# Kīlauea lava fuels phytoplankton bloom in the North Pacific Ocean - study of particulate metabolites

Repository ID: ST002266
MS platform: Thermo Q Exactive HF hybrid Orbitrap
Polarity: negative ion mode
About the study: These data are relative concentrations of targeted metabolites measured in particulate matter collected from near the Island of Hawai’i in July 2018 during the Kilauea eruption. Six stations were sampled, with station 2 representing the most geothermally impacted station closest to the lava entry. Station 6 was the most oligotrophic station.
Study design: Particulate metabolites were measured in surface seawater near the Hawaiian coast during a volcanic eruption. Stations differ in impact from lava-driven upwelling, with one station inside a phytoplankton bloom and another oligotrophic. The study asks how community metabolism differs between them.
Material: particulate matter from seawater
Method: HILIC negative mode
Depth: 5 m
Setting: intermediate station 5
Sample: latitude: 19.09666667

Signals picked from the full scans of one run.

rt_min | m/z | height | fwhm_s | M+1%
11.80 | 152.970 | 7.4e4 | 18 | -
11.80 | 140.965 | 4.5e4 | 12 | -
11.83 | 61.004 | 6.4e4 | 6 | -
11.83 | 172.911 | 6.3e4 | 11 | -
11.85 | 60.982 | 3.1e5 | 6 | -
11.85 | 135.944 | 1.6e5 | 18 | -
11.88 | 213.074 | 1.7e5 | 10 | -
11.88 | 154.947 | 1.1e5 | 11 | -
11.88 | 89.023 | 9.0e4 | 65 | -
11.88 | 193.973 | 5.5e4 | 11 | -
11.89 | 60.870 | 2.5e5 | 18 | -
11.89 | 104.034 | 1.1e5 | 11 | -
11.89 | 133.017 | 7.5e4 | 58 | -
11.91 | 106.040 | 3.4e5 | 10 | -
11.91 | 218.970 | 7.2e4 | 33 | -
11.91 | 154.923 | 4.6e4 | 11 | -
11.92 | 441.126 | 9.9e4 | 9 | -
11.92 | 128.900 | 6.0e4 | 9 | -
11.94 | 157.997 | 8.6e4 | 26 | -
11.94 | 228.070 | 8.0e4 | 37 | -
11.94 | 60.974 | 7.9e4 | 26 | -
11.94 | 61.009 | 7.5e4 | 8 | -
11.94 | 256.237 | 6.8e4 | 78 | -
11.94 | 311.898 | 4.8e4 | 7 | -
11.94 | 148.112 | 4.5e4 | 4 | -
11.96 | 61.009 | 6.8e4 | 17 | -
11.97 | 61.115 | 2.6e5 | 8 | -
11.97 | 83.024 | 2.2e5 | 11 | -
11.97 | 109.040 | 1.8e5 | 9 | -
11.97 | 91.029 | 1.1e5 | 10 | -
11.97 | 120.056 | 8.0e4 | 8 | -
11.97 | 118.040 | 7.0e4 | 15 | -
11.97 | 171.138 | 5.6e4 | 35 | -
11.97 | 199.170 | 5.2e4 | 11 | -
11.99 | 146.045 | 7.8e4 | 5 | -
11.99 | 312.398 | 4.9e4 | 9 | -
12.00 | 161.979 | 6.6e4 | 58 | -
12.02 | 61.001 | 2.8e5 | 5 | -
12.03 | 74.024 | 2.6e5 | 10 | -
12.03 | 61.027 | 1.4e5 | 19 | -
12.03 | 61.005 | 8.3e4 | 11 | -
12.03 | 119.037 | 4.0e4 | 8 | -
12.05 | 157.012 | 6.2e4 | 24 | -
12.07 | 214.048 | 1.4e5 | 9 | -
12.07 | 60.947 | 1.4e5 | 62 | -
12.07 | 87.008 | 7.0e4 | 69 | -
12.08 | 114.935 | 2.6e5 | 11 | -
12.08 | 214.080 | 1.6e5 | 51 | -
12.08 | 193.973 | 7.6e4 | 14 | -
12.08 | 60.979 | 7.0e4 | 7 | -
12.08 | 116.949 | 5.7e4 | 21 | -
12.08 | 283.630 | 5.6e4 | 60 | -
12.08 | 172.830 | 4.0e4 | 5 | -
12.10 | 61.009 | 8.2e4 | 20 | -
12.10 | 180.942 | 3.9e4 | 7 | -
12.11 | 391.022 | 9.9e4 | 16 | -
12.11 | 208.949 | 7.1e4 | 9 | -
12.11 | 284.268 | 5.7e4 | 10 | -
12.13 | 255.233 | 3.5e5 | 199 | -
12.15 | 139.032 | 1.3e5 | 12 | -
12.15 | 211.939 | 5.8e4 | 6 | -
12.16 | 61.017 | 1.1e5 | 29 | -
12.16 | 61.009 | 8.5e4 | 9 | -
12.16 | 312.898 | 7.1e4 | 8 | -
12.16 | 116.006 | 6.0e4 | 8 | -
12.18 | 60.974 | 9.7e4 | 23 | -
12.18 | 60.977 | 6.4e4 | 11 | -
12.19 | 138.019 | 8.4e4 | 36 | -
12.21 | 61.009 | 6.4e4 | 16 | -
12.21 | 136.957 | 5.8e4 | 6 | -
12.21 | 96.984 | 5.3e4 | 18 | -
12.22 | 311.898 | 5.4e4 | 18 | -
12.25 | 134.984 | 4.9e4 | 7 | -
12.30 | 129.091 | 9.0e4 | 25 | -
12.30 | 60.979 | 7.3e4 | 12 | -
12.30 | 129.055 | 7.1e4 | 26 | -
12.30 | 152.970 | 5.9e4 | 18 | -
12.32 | 114.935 | 2.8e5 | 20 | -
12.32 | 61.009 | 1.3e5 | 29 | -
12.32 | 246.058 | 6.4e4 | 5 | -
12.32 | 148.113 | 4.7e4 | 10 | -
12.33 | 107.035 | 1.9e5 | 9 | -
12.33 | 234.977 | 4.6e4 | 5 | -
12.35 | 243.000 | 1.1e5 | 7 | -
12.35 | 157.000 | 9.6e4 | 28 | -
12.36 | 132.056 | 1.1e5 | 5 | -
12.36 | 227.751 | 9.1e4 | 18 | -
12.36 | 254.882 | 4.9e4 | 12 | -
12.38 | 244.016 | 1.2e5 | 7 | -
12.39 | 60.870 | 2.8e5 | 17 | -
12.39 | 205.989 | 9.7e4 | 6 | -
12.39 | 202.003 | 9.3e4 | 6 | -
12.39 | 214.021 | 7.7e4 | 7 | -
12.39 | 188.023 | 4.9e4 | 6 | -
12.41 | 335.099 | 2.6e5 | 6 | -
12.41 | 203.992 | 2.0e5 | 7 | -
12.41 | 154.947 | 8.8e4 | 25 | -
12.44 | 199.170 | 5.8e4 | 37 | -
12.45 | 61.017 | 1.2e5 | 17 | -
12.45 | 210.932 | 5.5e4 | 6 | -
